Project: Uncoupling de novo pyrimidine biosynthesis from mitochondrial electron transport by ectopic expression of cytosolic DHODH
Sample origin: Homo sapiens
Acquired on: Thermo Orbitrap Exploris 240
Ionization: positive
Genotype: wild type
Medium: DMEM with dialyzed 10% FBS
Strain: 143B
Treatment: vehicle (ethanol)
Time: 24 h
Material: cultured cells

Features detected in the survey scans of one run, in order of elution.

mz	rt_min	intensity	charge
200.237	4.16	7.9e4	-
195.123	4.18	5.5e5	-
189.087	4.18	5.0e5	-
319.116	4.18	1.1e5	-
221.113	4.19	1.3e5	-
394.317	4.19	7.0e4	-
370.234	4.21	9.6e5	-
174.014	4.21	3.7e5	-
133.100	4.21	3.0e5	-
325.039	4.21	2.0e5	-
220.101	4.21	1.8e5	-
211.069	4.21	1.8e5	-
213.095	4.21	1.1e5	-
130.159	4.22	1.1e6	1
87.100	4.22	9.7e5	-
241.080	4.22	9.4e5	1
202.071	4.22	7.3e4	-
132.099	4.24	7.8e5	-
270.075	4.24	7.8e4	-
130.159	4.25	1.1e6	1
118.086	4.25	5.5e5	-
303.057	4.25	2.0e5	-
204.123	4.25	1.6e5	-
257.054	4.25	1.2e5	-
786.602	4.25	9.0e4	-
350.192	4.25	7.3e4	-
103.087	4.27	1.0e6	-
195.123	4.27	5.6e5	-
101.071	4.27	3.0e5	-
112.087	4.27	1.5e5	-
514.313	4.27	1.1e5	-
83.060	4.27	1.1e5	-
191.103	4.27	1.1e5	-
132.105	4.29	7.1e5	-
130.050	4.30	5.7e5	-
162.076	4.32	1.8e5	-
212.102	4.32	1.1e5	-
189.087	4.33	4.4e5	1
195.088	4.33	2.0e5	-
444.271	4.33	8.2e4	-
385.102	4.36	2.3e5	-
132.081	4.36	1.1e5	-
255.145	4.39	7.6e4	-
212.089	4.41	1.4e5	-
118.086	4.42	9.6e5	-
307.185	4.42	8.0e4	-
209.092	4.44	5.7e5	1
213.095	4.46	1.2e5	-
210.079	4.46	7.4e4	-
212.098	4.49	2.9e5	-
192.066	4.49	1.7e5	-
280.139	4.49	9.6e4	-
118.086	4.50	1.0e6	1
371.237	4.50	2.2e5	-
389.203	4.50	1.0e5	-
228.123	4.50	7.0e4	-
425.301	4.52	1.2e5	-
132.123	4.52	1.0e5	-
231.074	4.52	9.0e4	-
195.123	4.53	5.6e5	-
69.070	4.55	3.4e5	-
176.066	4.55	2.3e5	-
80.050	4.55	9.8e4	-
246.109	4.55	7.0e4	-
118.086	4.56	9.5e5	-
343.190	4.56	1.3e5	-
226.927	4.56	7.5e4	-
291.070	4.58	8.6e4	-
270.145	4.60	1.1e5	-
185.048	4.61	8.4e4	-
104.053	4.63	6.1e5	-
118.087	4.64	5.1e5	-
87.094	4.64	9.5e4	-
258.109	4.66	1.5e5	-
132.081	4.66	8.1e4	-
189.087	4.67	4.2e5	-
151.062	4.69	1.1e6	-
240.144	4.69	1.1e5	-
104.053	4.70	1.1e6	-
150.054	4.70	1.8e5	-
212.089	4.73	1.6e5	-
280.091	4.73	8.9e4	-
192.024	4.73	7.4e4	-
205.097	4.75	2.9e5	-
132.106	4.77	3.0e5	-
132.106	4.78	1.6e5	-
377.011	4.78	8.2e4	-
103.087	4.80	8.4e5	-
98.071	4.80	2.6e5	-
150.055	4.80	2.3e5	-
150.054	4.80	2.3e5	-
101.071	4.80	1.7e5	-
150.065	4.80	9.3e4	-
213.123	4.80	9.1e4	-
115.087	4.80	7.3e4	-
188.071	4.83	1.1e6	-
365.055	4.83	8.4e4	-
388.190	4.84	2.0e5	1
172.040	4.84	7.4e4	-
194.022	4.86	4.5e5	-
151.058	4.87	2.7e5	-
166.053	4.87	1.8e5	-
153.057	4.87	8.5e4	-
102.055	4.89	2.8e5	-
151.055	4.89	1.4e5	-
240.143	4.89	1.4e5	-
405.110	4.89	1.4e5	-
361.147	4.89	1.2e5	-
171.149	4.90	6.4e5	-
150.062	4.90	2.6e5	-
150.064	4.90	1.1e5	-
446.169	4.90	7.9e4	-
150.055	4.92	2.1e5	-
148.043	4.98	2.7e5	-
139.050	4.98	1.3e5	-
371.316	4.98	8.5e4	-
85.076	5.01	1.1e6	-
98.071	5.01	2.3e5	-
101.071	5.01	2.0e5	-
118.086	5.03	5.3e5	-
212.090	5.04	1.5e5	-
176.038	5.04	7.7e4	-
310.140	5.06	9.2e4	-
445.165	5.08	4.1e5	-
188.065	5.08	1.3e5	-
475.133	5.08	7.9e4	-
269.248	5.08	7.0e4	-
221.092	5.09	1.2e5	-
417.189	5.09	1.0e5	-
438.167	5.09	8.9e4	-
250.051	5.11	8.4e5	-
188.065	5.11	1.7e5	-
170.060	5.11	1.7e5	-
132.081	5.11	8.4e4	-
227.079	5.12	7.5e5	-
409.187	5.12	5.3e5	1
460.149	5.12	2.5e5	1
72.081	5.14	7.3e5	-
416.185	5.14	4.8e5	-
243.053	5.14	3.2e5	1
146.060	5.14	2.4e5	-
189.068	5.14	9.5e4	-
443.229	5.14	8.9e4	1
219.077	5.14	8.4e4	-
249.061	5.15	8.0e5	1
218.092	5.15	1.9e5	-
206.094	5.15	1.6e5	-
176.092	5.15	7.1e4	-
222.097	5.17	1.8e5	-
186.076	5.17	1.5e5	-
426.188	5.17	1.1e5	1
218.114	5.17	9.4e4	-
240.096	5.17	7.1e4	-
175.087	5.17	7.1e4	-
244.079	5.18	7.7e5	1
431.169	5.18	2.4e5	1
455.167	5.18	2.2e5	1
205.091	5.18	2.1e5	-
205.092	5.18	1.3e5	-
130.065	5.18	1.0e5	-
228.083	5.18	9.2e4	-
160.076	5.18	7.0e4	-
195.123	5.20	5.5e5	-
204.087	5.20	3.7e5	-
207.104	5.22	1.3e5	-
260.053	5.22	7.7e4	-
261.145	5.23	9.3e4	-
284.197	5.25	1.6e5	-
203.103	5.28	8.8e4	-
86.060	5.29	3.1e5	-
244.093	5.29	1.0e5	-
217.107	5.29	9.0e4	-
168.066	5.31	9.0e4	-
188.077	5.31	7.0e4	-
244.129	5.32	1.1e5	-
266.075	5.34	8.5e4	-
322.187	5.37	7.7e4	-
194.048	5.39	2.9e5	-
173.092	5.42	3.1e5	-
80.131	5.43	1.1e6	-
212.102	5.43	1.2e5	-
215.094	5.43	7.3e4	-
423.183	5.45	1.3e5	-
270.106	5.45	8.2e4	-
194.118	5.46	3.7e5	-
203.139	5.49	2.3e5	-
248.124	5.49	1.2e5	-
118.083	5.51	4.3e5	-
195.123	5.53	6.1e5	-
105.074	5.53	2.0e5	-
373.138	5.53	1.1e5	-
411.286	5.53	9.9e4	-
212.089	5.54	1.5e5	-
315.159	5.54	9.2e4	-
193.118	5.54	8.6e4	-
266.013	5.54	8.2e4	-
575.130	5.56	1.5e5	-
159.113	5.56	9.4e4	-
217.107	5.56	7.9e4	-
277.199	5.57	2.1e5	-
